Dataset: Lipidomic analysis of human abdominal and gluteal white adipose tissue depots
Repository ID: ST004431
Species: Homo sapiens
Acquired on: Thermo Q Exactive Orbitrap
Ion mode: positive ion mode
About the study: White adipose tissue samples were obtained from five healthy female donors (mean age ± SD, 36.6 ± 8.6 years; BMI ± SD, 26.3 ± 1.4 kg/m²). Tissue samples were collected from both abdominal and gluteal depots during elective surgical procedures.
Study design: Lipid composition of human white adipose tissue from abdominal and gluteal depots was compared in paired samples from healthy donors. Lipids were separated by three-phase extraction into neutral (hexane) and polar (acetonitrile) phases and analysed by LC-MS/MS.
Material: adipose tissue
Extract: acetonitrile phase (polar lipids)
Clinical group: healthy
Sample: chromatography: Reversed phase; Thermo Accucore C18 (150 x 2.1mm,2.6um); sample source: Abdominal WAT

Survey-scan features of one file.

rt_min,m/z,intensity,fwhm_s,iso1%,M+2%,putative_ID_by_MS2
0.76,316.2122,1.4e8,8,-,-,
0.76,300.1991,4.2e7,8,34,-,
0.76,485.3595,2.8e7,8,26,-,C26H49N2O6+
0.76,360.2384,1.1e7,8,-,-,C18H34NO6+
0.76,302.1966,9.2e6,8,-,-,
0.76,346.2227,9.0e6,8,-,-,C17H32NO6+
0.76,441.3331,8.3e6,8,26,-,C24H45N2O5+
0.76,322.2120,6.2e6,8,-,-,
0.76,585.3755,4.9e6,8,-,-,
0.76,601.3971,4.8e6,8,-,-,
0.76,557.3706,2.0e6,16,-,-,
0.76,629.4021,1.5e6,8,-,-,
0.76,274.2016,1.2e6,10,-,-,
0.80,257.1628,2.5e8,8,15,-,
0.80,491.3366,1.1e8,8,31,-,
0.80,273.1368,3.7e7,10,18,-,
0.80,272.1861,1.2e7,10,-,-,C14H26NO4+
0.80,261.1311,4.7e6,10,-,-,
0.80,294.2293,4.5e6,8,-,-,
0.80,305.1575,3.2e6,10,-,-,
0.80,283.1757,1.4e6,10,-,-,
0.80,344.2281,1.3e6,10,-,-,
0.80,430.9147,1.2e6,10,63,-,
0.80,388.2549,1.1e6,10,-,-,
0.80,432.2811,9.3e5,10,-,-,
0.80,362.9266,8.0e5,10,-,-,
0.80,393.2099,6.7e5,8,-,-,
0.80,476.3076,6.2e5,10,-,-,
0.80,569.3806,5.5e5,8,-,-,
0.80,352.8978,5.4e5,10,-,-,
0.80,498.9013,5.3e5,13,-,-,
0.84,430.2445,3.4e6,11,22,-,C21H36NO8+
0.84,268.1911,2.9e6,10,18,-,C15H26NO3+
0.84,470.3581,2.1e6,8,-,-,
0.89,251.1759,5.9e7,11,16,1,Lidocaine-N-Oxide; C14H22N2O2 [M+H]+
0.89,713.4230,3.8e6,13,39,11,
0.89,393.2519,2.7e6,13,24,-,
0.89,357.2152,1.7e6,11,37,-,
0.89,262.2190,1.7e6,8,-,-,
0.89,273.1674,1.1e6,11,-,-,
0.89,278.1521,8.3e5,8,-,-,
0.89,838.5434,8.0e5,16,45,-,
0.93,299.1107,7.0e5,8,-,-,
0.98,290.2505,4.6e6,11,15,-,
0.98,261.1104,1.6e6,11,-,-,
0.98,882.5693,1.2e6,24,-,-,
0.98,289.2540,1.1e6,11,-,-,
0.98,996.6013,6.7e5,24,57,20,
1.02,262.2382,4.2e7,8,15,-,
1.02,260.2589,9.8e6,8,-,-,C15H34NO2+
1.02,441.7887,7.5e6,24,52,-,
1.02,498.8047,3.9e6,26,60,-,
1.02,419.7755,2.3e6,26,50,-,
1.02,514.3130,1.4e6,16,-,-,
1.02,362.7594,1.2e6,24,47,-,
1.02,434.7809,1.0e6,21,48,-,
1.02,463.8021,8.0e5,19,47,-,
1.02,288.9224,6.8e5,16,-,-,
1.02,294.8616,6.7e5,21,59,-,
1.06,384.7726,2.7e6,32,50,-,
1.06,329.0054,1.9e6,11,-,-,
1.06,327.0082,1.9e6,16,-,-,
1.06,318.1916,8.0e5,8,-,-,
1.11,274.2745,1.2e9,11,17,2,
1.11,415.2122,5.6e7,8,28,5,
1.11,318.3006,4.1e7,8,20,2,C18H40NO3+
1.11,432.2389,4.0e7,8,27,4,C24H34NO6+
1.11,286.1441,3.0e7,11,18,-,Piperine; C17H19NO3 [M+H]+
1.11,459.2475,1.4e7,8,21,-,
1.11,318.2814,1.2e7,11,16,-,
1.11,475.2215,6.9e6,8,26,-,
1.11,437.1942,6.1e6,8,25,-,
1.11,453.1682,3.7e6,8,-,-,
1.11,317.2851,3.2e6,13,-,-,
1.11,322.2378,1.8e6,13,-,-,
1.11,649.3856,1.6e6,8,-,-,
1.11,296.2560,1.1e6,11,-,-,
1.11,391.3535,9.4e5,8,-,-,
1.11,425.7754,9.0e5,18,61,-,
1.11,850.5432,8.9e5,16,53,17,
1.11,883.5722,7.5e5,24,-,-,
1.11,360.3280,7.3e5,11,-,-,
1.11,334.2955,6.7e5,24,-,-,
1.11,256.2637,6.0e5,16,-,-,
1.11,772.5427,5.9e5,21,-,-,
1.11,362.3075,5.6e5,11,-,-,
1.15,460.2701,5.7e7,11,29,5,C26H38NO6+
1.15,454.2920,3.6e7,11,29,-,C23H40N3O6+
1.15,381.2026,8.7e6,11,-,-,
1.15,482.3234,8.7e6,11,26,5,
1.15,325.1399,6.7e6,11,-,-,
1.15,437.2656,4.3e6,11,-,-,
1.15,486.2664,3.5e6,11,34,-,
1.15,446.2545,3.0e6,11,-,-,C25H36NO6+
1.15,567.3650,2.4e6,13,-,-,
1.15,281.1385,1.5e6,8,-,-,C15H21O5+
1.15,485.2705,1.3e6,11,-,-,
1.15,684.4906,1.0e6,24,-,-,
1.15,458.2348,1.0e6,11,-,-,
1.15,441.2083,9.6e5,11,-,-,
